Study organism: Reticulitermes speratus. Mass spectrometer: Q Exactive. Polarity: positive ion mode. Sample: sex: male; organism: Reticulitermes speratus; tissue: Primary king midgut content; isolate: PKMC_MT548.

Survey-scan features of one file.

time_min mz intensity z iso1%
34.39 887.5390 1.3e5 1 55
34.42 734.5702 2.0e6 1 45
34.42 756.5527 1.1e5 1 45
34.42 772.5259 9.7e4 1 35
34.45 730.5388 3.2e5 1 48
34.52 673.5653 3.0e5 1 40
34.52 744.5989 1.7e5 1 46
34.54 568.5300 9.1e4 1 38
34.64 696.5778 9.6e4 1 63
34.67 882.6077 3.0e5 1 47
34.70 760.5859 1.2e7 1 48
34.70 782.5678 7.0e5 1 52
34.70 798.5417 5.2e5 1 42
34.74 576.4757 1.1e5 1 34
34.78 538.5197 2.9e5 1 34
34.78 632.5253 1.4e5 1 44
34.78 560.5015 1.1e5 1 34
34.78 653.4545 1.0e5 1 36
34.90 718.5385 4.2e5 1 44
34.90 605.3163 1.2e5 - -
34.94 703.5754 1.7e5 1 38
34.94 237.1848 9.2e4 - -
34.97 797.5921 3.1e5 2 114
34.97 870.5550 3.1e5 1 74
34.97 809.0833 2.4e5 - -
34.97 816.5712 2.3e5 2 91
34.97 805.5758 1.8e5 2 97
34.97 412.7774 1.7e5 2 83
34.97 924.4839 1.7e5 1 56
34.97 938.5410 1.4e5 - -
34.97 1013.5626 1.1e5 - -
35.01 786.6019 6.5e7 1 49
35.01 824.5574 4.0e6 1 50
35.01 808.5832 3.8e6 1 51
35.01 876.5722 3.9e5 1 54
35.01 892.5470 2.8e5 1 83
35.01 886.5276 2.7e5 1 46
35.01 908.5124 2.5e5 - -
35.01 945.5767 2.2e5 1 78
35.01 906.5583 1.6e5 1 70
35.01 885.5292 1.5e5 - -
35.01 882.5170 1.2e5 - -
35.01 954.5158 1.2e5 1 58
35.01 325.1776 9.2e4 - -
35.05 786.6627 1.6e5 - -
35.09 696.6513 9.8e4 1 59
35.12 748.5857 4.1e5 1 50
35.15 790.5596 4.2e5 - -
35.15 490.4258 1.3e5 1 32
35.22 756.4944 1.8e5 1 41
35.25 718.5388 1.3e6 1 41
35.25 740.5210 2.5e5 1 43
35.35 774.6016 5.1e6 1 49
35.35 796.5839 3.3e5 1 49
35.39 812.5581 2.2e5 1 50
35.39 791.5624 1.7e5 1 36
35.39 652.5516 1.0e5 1 51
35.42 587.4707 3.0e6 1 39
35.42 625.4268 1.2e6 1 30
35.42 609.4526 5.2e5 1 39
35.42 812.6176 1.4e5 1 54
35.46 685.4359 1.8e6 1 44
35.46 708.5124 1.2e6 1 48
35.46 726.4624 1.7e5 - -
35.46 1342.9264 1.6e5 - -
35.46 603.4886 9.3e4 - -
35.50 744.5547 3.6e7 1 45
35.50 680.4809 1.9e7 1 48
35.50 663.4542 1.5e7 1 47
35.50 701.4101 5.9e6 1 48
35.50 766.5363 5.1e6 1 49
35.50 782.5104 4.8e6 1 46
35.50 723.5118 9.7e5 1 47
35.50 804.4925 7.8e5 1 43
35.50 788.5177 5.7e5 1 62
35.50 828.5077 5.2e5 1 37
35.50 603.5357 4.0e5 - -
35.50 473.1322 3.8e5 1 25
35.50 1488.1036 3.7e5 1 70
35.50 844.4798 3.6e5 1 46
35.50 820.4653 3.0e5 1 49
35.50 800.4750 2.8e5 - -
35.50 866.4623 2.5e5 1 51
35.50 435.1763 2.4e5 - -
35.50 694.4966 2.0e5 1 35
35.50 403.2036 1.8e5 - -
35.50 763.5266 1.7e5 2 93
35.50 445.7901 1.5e5 2 47
35.50 1511.0837 1.4e5 - -
35.50 564.3592 1.1e5 - -
35.50 607.3917 1.1e5 - -
35.50 872.4804 1.1e5 - -
35.50 362.9908 1.0e5 - -
35.50 541.2692 9.4e4 - -
35.54 850.4894 2.6e5 1 39
35.54 843.4749 2.4e5 - -
35.54 511.3279 2.1e5 1 18
35.54 489.8163 1.8e5 - -
35.54 882.4369 1.1e5 - -
35.54 608.5250 1.1e5 - -
35.54 925.5125 1.1e5 - -
35.54 629.4549 1.1e5 - -
35.54 355.1053 1.0e5 - -
35.54 552.5351 9.4e4 - -
35.58 573.9002 4.4e5 - -
35.64 537.5357 3.8e5 1 40
35.71 582.5460 3.3e5 1 47
35.71 604.5276 2.0e5 1 30
35.71 620.5022 1.6e5 1 59
35.78 851.6019 1.2e5 1 56
35.88 732.5546 5.9e5 1 45
35.88 532.4399 4.0e5 1 31
35.88 553.3693 1.4e5 1 36
35.88 754.5366 1.2e5 1 61
35.98 717.5911 1.3e5 1 42
36.01 800.6170 1.3e5 1 45
36.01 686.5569 1.3e5 1 46
36.05 684.2036 1.8e6 1 68
36.05 582.5459 4.0e5 1 34
36.05 604.5279 1.6e5 1 37
36.05 620.5019 1.5e5 1 49
36.11 634.5410 1.0e6 1 43
36.11 639.4962 3.1e5 1 40
36.14 655.4703 7.2e5 1 43
36.29 732.5545 4.2e5 1 50
36.31 754.5363 9.1e4 1 57
36.55 762.6014 5.8e5 1 52
36.55 579.4390 1.7e5 1 42
36.58 558.5096 1.3e5 1 46
36.58 759.6382 9.4e4 1 44
36.58 563.4649 9.4e4 1 42
36.60 566.5510 1.5e5 - -
36.60 728.5594 1.0e5 - -
36.69 772.6231 2.1e5 1 49
36.72 596.5616 1.3e5 1 32
36.79 826.5732 5.2e5 1 58
36.79 584.5254 2.5e5 1 41
36.79 624.2366 2.2e5 - -
36.79 605.4547 2.1e5 1 49
36.79 589.4807 1.1e5 1 36
36.82 788.6173 1.2e7 1 50
36.82 810.5991 6.6e5 1 49
36.82 625.2373 1.5e5 - -
36.82 626.2350 1.0e5 - -
36.89 788.4992 1.2e5 1 47
36.92 728.5597 2.2e6 1 49
36.92 746.5700 5.7e5 1 45
36.92 750.5415 4.8e5 1 52
36.92 766.5153 4.1e5 1 39
36.92 768.5525 1.1e5 - -
36.92 784.5259 9.7e4 - -
36.92 772.5230 9.2e4 1 48
36.98 566.5511 2.2e5 1 36
36.98 814.6330 1.4e5 - -
36.98 700.5733 1.1e5 1 29
37.01 604.5072 9.5e4 1 38
37.04 701.5981 9.2e4 1 66
37.08 853.3788 1.6e5 1 52
37.08 724.6454 9.8e4 1 45
37.14 776.6169 2.3e5 1 42
37.17 730.5753 2.5e5 1 43
37.27 746.5703 4.5e6 1 44
37.27 768.5522 8.2e5 1 45
37.27 784.5259 6.3e5 1 43
37.27 806.5085 1.9e5 1 52
37.27 790.5316 1.5e5 1 42
37.27 665.5119 9.6e4 1 41
37.31 660.5567 3.5e5 1 46
37.31 681.4858 3.2e5 1 43
37.31 830.5233 9.2e4 1 38
37.34 610.5409 8.9e5 1 43
37.34 631.4703 7.1e5 1 43
37.34 615.4962 3.0e5 1 46
37.34 772.5858 9.6e4 1 44
37.37 802.6325 1.9e5 1 57
37.40 598.5411 1.7e5 1 42
37.44 619.4703 1.3e5 1 45
37.49 246.1013 1.8e5 - -
37.53 664.5882 9.6e4 1 47
37.56 636.5568 5.8e6 1 44
37.56 657.4860 3.9e6 1 43
37.56 641.5119 1.6e6 1 41
37.56 339.2889 9.9e4 - -
37.59 601.5194 1.5e5 1 42
37.66 758.2225 1.1e6 1 68
37.73 610.5774 1.6e5 1 47
37.76 565.5669 8.7e5 1 40
37.80 760.5855 1.8e5 1 38
37.83 772.5859 1.1e5 1 48
37.93 714.5885 1.6e5 1 39
37.96 624.5566 2.6e5 1 47
37.96 629.5118 9.4e4 1 37
37.99 645.4859 2.0e5 1 46
38.05 774.6376 1.8e5 1 53
38.05 610.5773 1.3e5 1 42
38.25 730.5753 1.1e6 1 48
38.25 752.5572 2.3e5 1 49
38.25 768.5307 1.5e5 1 53
38.34 742.6198 9.8e4 - -
38.40 612.5565 6.5e5 1 37
38.40 633.4859 4.8e5 1 46
38.40 617.5119 2.3e5 1 52
38.43 698.2556 4.4e5 1 65
38.49 732.5906 1.4e5 1 44
38.55 607.4703 4.2e5 1 37
38.55 586.5409 3.8e5 1 47
38.55 591.4961 2.4e5 1 39
38.58 679.4315 9.2e4 1 46
38.69 756.6355 3.2e5 1 44
38.69 777.5643 1.1e5 1 56
38.72 612.5566 1.7e6 1 40
38.72 633.4859 1.4e6 1 45
38.72 617.5118 6.3e5 1 46
38.75 548.5041 4.2e5 1 42
38.75 577.5186 1.2e5 1 38
38.79 569.4336 1.2e5 1 44
38.91 638.5725 1.6e7 1 45
38.91 659.5016 8.3e6 1 45
38.91 643.5274 3.8e6 1 49
38.91 339.2892 6.0e5 1 30
38.91 666.6040 2.6e5 1 40
38.91 621.5452 1.8e5 1 37
38.91 727.4894 1.5e5 1 33
38.91 705.4975 1.4e5 1 41
38.91 711.5160 1.1e5 1 50
38.94 603.5338 5.4e5 1 44
38.94 594.5826 1.3e5 1 43
38.97 662.5721 4.5e5 1 43
38.97 683.5019 2.5e5 1 51
38.97 667.5275 1.2e5 1 66
39.04 832.2415 4.2e5 1 77
39.26 626.5723 5.9e5 1 45
39.26 647.5015 4.6e5 1 41
39.26 631.5276 2.4e5 1 39
39.60 626.5724 2.5e5 1 45
39.60 647.5016 2.1e5 1 43
39.63 593.5983 5.7e5 1 39
39.82 772.2745 6.1e5 1 75
39.91 588.5026 7.7e6 1 39
39.91 593.4576 1.3e6 1 39
39.91 571.4754 8.8e5 1 42
39.91 616.5334 1.2e5 1 40
39.91 591.5036 1.1e5 - -
39.94 609.4316 2.3e6 1 38
40.14 640.5880 1.8e5 1 51
40.17 906.2605 2.7e5 - -
40.17 907.2611 2.6e5 1 87
40.17 661.5172 1.4e5 - -
40.29 635.5015 1.6e5 1 42
40.29 784.6672 9.8e4 1 57
40.32 614.5721 1.8e5 1 42
40.45 640.5881 2.6e6 1 41
40.45 661.5173 1.8e6 1 43
40.45 645.5431 8.5e5 1 42
40.45 605.5496 1.2e5 1 47
40.51 643.5066 1.7e5 1 56
40.51 622.5774 1.3e5 1 52
40.75 624.5931 2.4e5 1 45
40.75 645.5223 1.9e5 1 41
40.99 846.2935 4.5e5 1 81
41.13 980.2798 2.7e5 1 95
41.21 573.9003 1.7e5 - -
41.32 265.1321 9.4e4 - -
41.34 656.5829 9.4e4 1 48
41.84 642.6036 1.4e5 1 47
41.84 663.5327 1.1e5 1 47
41.99 920.3125 2.7e5 1 87
42.03 1055.3002 2.0e5 1 82
42.03 1054.2987 1.4e5 - -
42.46 699.5961 9.1e4 1 41
42.83 1129.3184 1.2e5 1 92
42.83 1128.3184 1.0e5 - -
42.89 994.3317 1.5e5 1 94
43.01 360.9905 9.5e4 - -
44.09 573.9004 1.8e5 - -
44.22 360.9904 1.1e5 - -
44.93 894.7553 1.5e5 1 59
45.08 880.7189 2.4e5 1 63
45.64 896.7713 5.8e5 1 61
45.64 917.7008 2.6e5 1 60
45.89 768.7083 1.1e5 1 44
46.07 794.7239 1.5e5 1 51
46.13 820.7397 1.2e5 1 59
46.21 846.7552 9.7e4 1 57
46.34 301.1260 1.2e5 - -
46.36 893.7007 1.9e5 1 57
46.40 872.7712 5.1e5 1 55
46.43 898.7869 9.2e5 1 62
46.43 919.7162 3.5e5 1 65
46.43 808.7399 9.9e4 1 49
46.43 903.7424 9.7e4 1 52
46.87 796.7397 1.5e5 1 52
46.96 822.7553 1.6e5 1 62
46.96 869.7008 9.1e4 - -
46.99 848.7710 2.7e5 - -
47.09 849.7744 1.6e5 - -
47.12 874.7868 6.6e5 1 62
47.15 921.7319 3.0e5 1 75
47.15 895.7160 2.3e5 1 74
47.18 900.8025 9.0e5 1 64
47.62 360.9904 1.2e5 - -
47.80 824.7710 1.5e5 1 67
47.83 850.7866 2.4e5 1 65
47.86 902.8182 1.0e6 1 66
47.86 876.8024 7.1e5 1 59
47.86 513.8431 2.4e5 1 21
47.86 571.9051 2.4e5 - -
47.86 574.9030 2.2e5 1 28
47.86 243.0193 2.1e5 - -
47.86 897.7318 1.8e5 1 78
47.86 633.9581 1.4e5 - -
47.86 378.9781 9.3e4 - -
47.89 923.7479 3.5e5 1 64
47.89 262.0503 3.2e5 - -
47.89 360.9904 1.2e5 - -
48.06 890.8178 9.6e4 1 78
48.62 878.8177 1.6e5 1 57
48.62 925.7632 1.1e5 1 64
48.66 904.8338 3.3e5 1 65
49.40 906.8493 9.7e4 1 69
51.23 338.3417 2.3e5 1 19
51.26 633.9582 1.5e5 - -
51.57 280.1625 1.2e5 1 11
53.34 464.1434 1.4e5 - -
53.87 329.0050 2.5e5 - -
54.24 282.2215 1.1e5 - -
54.28 228.1958 1.3e5 - -
54.31 360.9903 2.1e5 - -
55.07 393.2905 1.4e5 - -
55.24 269.2111 1.4e5 - -
55.66 415.1758 1.7e5 - -
55.70 327.0081 2.6e5 - -
56.01 327.0779 1.1e5 - -
56.16 235.1693 1.0e5 - -
56.45 513.0902 1.3e5 - -
56.49 270.0680 1.0e5 - -
57.27 575.9045 1.6e5 - -
57.30 633.9581 3.7e5 - -
57.30 377.0184 1.3e5 - -
57.34 419.3156 2.9e5 - -
57.57 354.1153 2.2e5 - -
57.57 378.9781 1.2e5 - -
57.57 385.2197 1.0e5 - -
57.60 597.8043 1.7e5 - -
57.60 569.9071 1.1e5 - -
57.64 574.9029 6.1e5 - -
57.67 364.9863 1.0e5 - -
57.83 372.1261 1.7e5 1 20
58.23 280.0967 5.3e5 1 13
58.23 220.0393 2.2e5 - -
58.23 380.0162 1.6e5 - -
58.23 531.8534 1.3e5 - -
58.23 572.9078 1.1e5 - -
58.26 294.1487 4.5e5 - -
58.41 378.0194 1.1e5 - -
58.48 275.1178 4.4e5 - -
58.52 573.9005 3.1e6 - -
58.52 379.0136 8.7e5 - -
58.52 393.0656 3.6e5 - -
58.52 514.8453 1.1e5 - -
58.63 261.0658 3.3e5 - -
58.63 251.0370 1.3e5 - -
58.66 414.1731 8.0e5 - -
58.81 445.1201 1.1e5 - -
59.07 513.8430 6.3e5 - -
59.07 571.9053 5.9e5 - -
59.07 554.8694 1.6e5 1 25
59.07 511.8474 1.4e5 1 23
59.07 581.8302 1.0e5 - -
59.18 537.7468 1.1e5 1 19
59.22 340.0634 1.5e5 - -
59.29 259.1903 2.1e5 - -
59.37 530.8697 2.9e5 - -
59.37 634.9607 9.2e4 - -
59.41 362.9909 2.3e5 - -
59.41 470.8455 1.3e5 - -
